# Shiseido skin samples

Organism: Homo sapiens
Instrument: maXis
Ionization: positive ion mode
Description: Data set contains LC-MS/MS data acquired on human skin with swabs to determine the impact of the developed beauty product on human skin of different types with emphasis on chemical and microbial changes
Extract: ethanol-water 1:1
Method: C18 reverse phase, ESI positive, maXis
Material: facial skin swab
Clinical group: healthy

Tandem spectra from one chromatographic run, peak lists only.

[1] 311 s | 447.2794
(447.2768; 100)
(445.2872; 21)
(445.2577; 22)
(444.7666; 15)
(374.8159; 14)
(289.1740; 12)
(263.1319; 13)
(251.2018; 12)
(240.1334; 17)
(209.1315; 12)
(177.1104; 15)
(133.0854; 14)
(103.0748; 33)
(91.0525; 12)

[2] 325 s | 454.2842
(454.2835; 100)
(245.1743; 8)
(235.1528; 8)
(191.1292; 12)
(177.1147; 10)
(165.1170; 10)
(147.1019; 7)
(134.0910; 8)
(133.0869; 12)
(131.1078; 11)
(117.0919; 9)
(104.0820; 14)
(103.0749; 34)
(90.0639; 9)

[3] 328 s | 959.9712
(959.9699; 100)
(942.0737; 10)
(939.0616; 9)
(905.1159; 12)
(795.2781; 12)
(722.4393; 12)
(707.8741; 9)
(703.9426; 10)
(659.4209; 11)
(561.7935; 10)
(429.8096; 17)
(347.1353; 10)
(345.2288; 9)
(300.2975; 8)

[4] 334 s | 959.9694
(959.9731; 100)
(949.9623; 16)
(935.9349; 15)
(879.6304; 14)
(866.6224; 20)
(827.7322; 19)
(815.3326; 23)
(581.7931; 12)
(479.0438; 13)
(423.9520; 14)
(387.1944; 12)
(291.2023; 25)
(260.9526; 15)
(168.1054; 18)

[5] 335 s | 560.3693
(558.8228; 21)
(524.8020; 19)
(209.1350; 26)
(192.1288; 20)
(191.1218; 26)
(175.1364; 30)
(161.1149; 19)
(149.1215; 19)
(147.1026; 39)
(133.0854; 23)
(131.1107; 25)
(117.0897; 26)
(104.0802; 22)
(103.0748; 100)

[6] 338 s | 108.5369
(101.8344; 5)
(99.5322; 52)
(98.5133; 100)
(95.5133; 29)
(90.5233; 23)
(87.0052; 22)

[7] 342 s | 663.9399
(663.9318; 100)
(661.9792; 27)
(661.4648; 40)
(661.3947; 20)
(379.2980; 19)
(301.1593; 18)
(282.1766; 21)
(253.1531; 23)
(176.1389; 21)
(161.1137; 41)
(131.1089; 40)
(117.1181; 20)
(117.0899; 77)
(103.0748; 62)

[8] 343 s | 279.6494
(271.1433; 31)
(261.1443; 29)
(251.0782; 35)
(240.1082; 42)
(235.1210; 38)
(225.0871; 35)
(224.9184; 32)
(222.8962; 46)
(211.9567; 41)
(185.0797; 40)
(184.0721; 100)
(167.0448; 32)
(162.0975; 30)
(104.1068; 65)

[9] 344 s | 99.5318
(97.0272; 67)
(90.9473; 23)
(88.0219; 100)
(79.0193; 27)

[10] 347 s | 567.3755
(565.6590; 20)
(347.2132; 20)
(219.1628; 28)
(191.1266; 41)
(177.1127; 21)
(175.1324; 22)
(173.1247; 21)
(172.1094; 22)
(161.1211; 29)
(147.0979; 74)
(133.0856; 73)
(131.1063; 44)
(117.0899; 100)
(103.0769; 95)

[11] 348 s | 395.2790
(395.2760; 100)
(393.2694; 7)
(393.1559; 5)
(379.3085; 5)
(331.1789; 11)
(327.8742; 7)
(311.8825; 5)
(280.0490; 6)
(274.8903; 11)
(256.2794; 5)
(241.0901; 6)
(207.1160; 8)
(163.1439; 5)
(131.0691; 7)

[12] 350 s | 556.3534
(556.3487; 100)
(554.3756; 7)
(469.5674; 6)
(449.2351; 6)
(422.3576; 6)
(387.2166; 6)
(243.1203; 5)
(238.1491; 6)
(205.1457; 7)
(175.1310; 9)
(165.1003; 6)
(147.1005; 10)
(144.0768; 7)
(103.0749; 16)

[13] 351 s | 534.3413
(534.3387; 100)
(532.4423; 8)
(532.3555; 13)
(532.3365; 15)
(531.8702; 13)
(531.3397; 13)
(524.5934; 8)
(353.8419; 9)
(329.1876; 8)
(299.1807; 7)
(217.8779; 8)
(191.1284; 11)
(187.1152; 14)
(117.0899; 16)

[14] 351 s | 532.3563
(532.3605; 46)
(530.3345; 29)
(508.0898; 28)
(507.5019; 37)
(477.4916; 27)
(374.2035; 24)
(254.8176; 24)
(238.1480; 40)
(175.1314; 36)
(147.1039; 64)
(131.1080; 34)
(117.0912; 74)
(117.0521; 25)
(103.0765; 100)

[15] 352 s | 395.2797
(395.2761; 100)
(393.2491; 23)
(393.2042; 7)
(392.1293; 8)
(368.9427; 6)
(354.8370; 6)
(353.2006; 8)
(339.2491; 8)
(296.2914; 10)
(280.0716; 12)
(266.1821; 9)
(263.0895; 11)
(261.0397; 11)
(225.0416; 9)

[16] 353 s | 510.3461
(507.5010; 71)
(474.0663; 30)
(399.2542; 37)
(340.2666; 29)
(263.1854; 33)
(223.1524; 29)
(219.1687; 30)
(205.1456; 33)
(175.1363; 34)
(161.1182; 53)
(147.1019; 49)
(117.0906; 72)
(103.0738; 100)
(99.0864; 30)

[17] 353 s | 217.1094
(217.1073; 100)
(177.0984; 8)
(174.9788; 23)
(151.9424; 21)

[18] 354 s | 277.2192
(277.2179; 100)
(262.9421; 7)
(261.2190; 13)
(248.9457; 8)
(205.1611; 7)
(203.1434; 10)
(184.0710; 16)
(181.1273; 7)
(177.1290; 8)
(149.0194; 12)
(131.0828; 8)
(99.9857; 7)
(93.0737; 7)
(81.0675; 7)

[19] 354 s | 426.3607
(426.3554; 100)
(424.3421; 10)
(424.1808; 7)
(423.1736; 13)
(405.1601; 13)
(366.2929; 7)
(360.8473; 9)
(343.2237; 9)
(307.2622; 59)
(294.2103; 7)
(269.9303; 8)
(113.0637; 9)
(95.0852; 9)
(85.0619; 7)

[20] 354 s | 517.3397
(517.3370; 100)
(507.4931; 14)
(498.4970; 12)
(480.4975; 5)
(460.2544; 7)
(459.2531; 18)
(420.3366; 6)
(345.7051; 5)
(313.2328; 6)
(297.9570; 5)
(189.1261; 5)
(107.0713; 9)
(104.1041; 7)
(103.0769; 8)

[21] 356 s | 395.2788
(395.2817; 100)
(393.2646; 64)
(393.2076; 26)
(383.9883; 25)
(376.1096; 21)
(368.3644; 20)
(318.6666; 26)
(314.1470; 14)
(311.0538; 17)
(310.9142; 16)
(296.2964; 17)
(249.0680; 20)
(244.0956; 19)
(167.0925; 19)

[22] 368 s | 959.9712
(959.9611; 100)
(957.3450; 18)
(956.1512; 14)
(899.6218; 14)
(880.6315; 17)
(780.3133; 15)
(750.6786; 17)
(739.9709; 17)
(694.9711; 11)
(550.0143; 11)
(460.7999; 20)
(448.9572; 13)
(312.9884; 13)
(303.2391; 20)

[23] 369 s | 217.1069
(217.1064; 100)
(174.9775; 17)
(139.0175; 14)

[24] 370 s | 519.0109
(517.2988; 27)
(516.6025; 31)
(516.4070; 29)
(509.5447; 27)
(507.4920; 100)
(457.2671; 25)
(412.2693; 25)
(386.4222; 24)
(385.7435; 25)
(261.1674; 29)
(223.1360; 28)
(175.1364; 32)
(131.1093; 49)
(89.0581; 24)

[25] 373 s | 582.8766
(549.3210; 41)
(532.3247; 27)
(430.9012; 36)
(360.3770; 32)
(309.2784; 100)
(277.0952; 36)
(255.2335; 82)
(253.2138; 79)
(233.0655; 28)
(227.1962; 66)
(195.1271; 30)
(177.1755; 30)
(177.1158; 56)
(131.1025; 27)

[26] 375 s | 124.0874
(124.0899; 100)
(107.0661; 29)

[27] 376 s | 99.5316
(99.5323; 100)
(97.6945; 4)
(97.0438; 38)
(94.5969; 6)
(90.5272; 34)
(88.0225; 38)
(79.0193; 62)

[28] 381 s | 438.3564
(438.3560; 100)
(420.2029; 16)
(419.1806; 29)
(413.8204; 16)
(409.4171; 16)
(401.1934; 14)
(379.2878; 21)
(365.1458; 13)
(293.0084; 13)
(276.9776; 15)
(256.8812; 15)
(227.2004; 16)
(193.1920; 14)
(136.0955; 13)

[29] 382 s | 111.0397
(100.0316; 99)
(99.0126; 58)
(97.0288; 57)
(96.0101; 100)
(88.0247; 58)

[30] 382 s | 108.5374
(98.6456; 5)
(98.5993; 25)
(98.5141; 100)
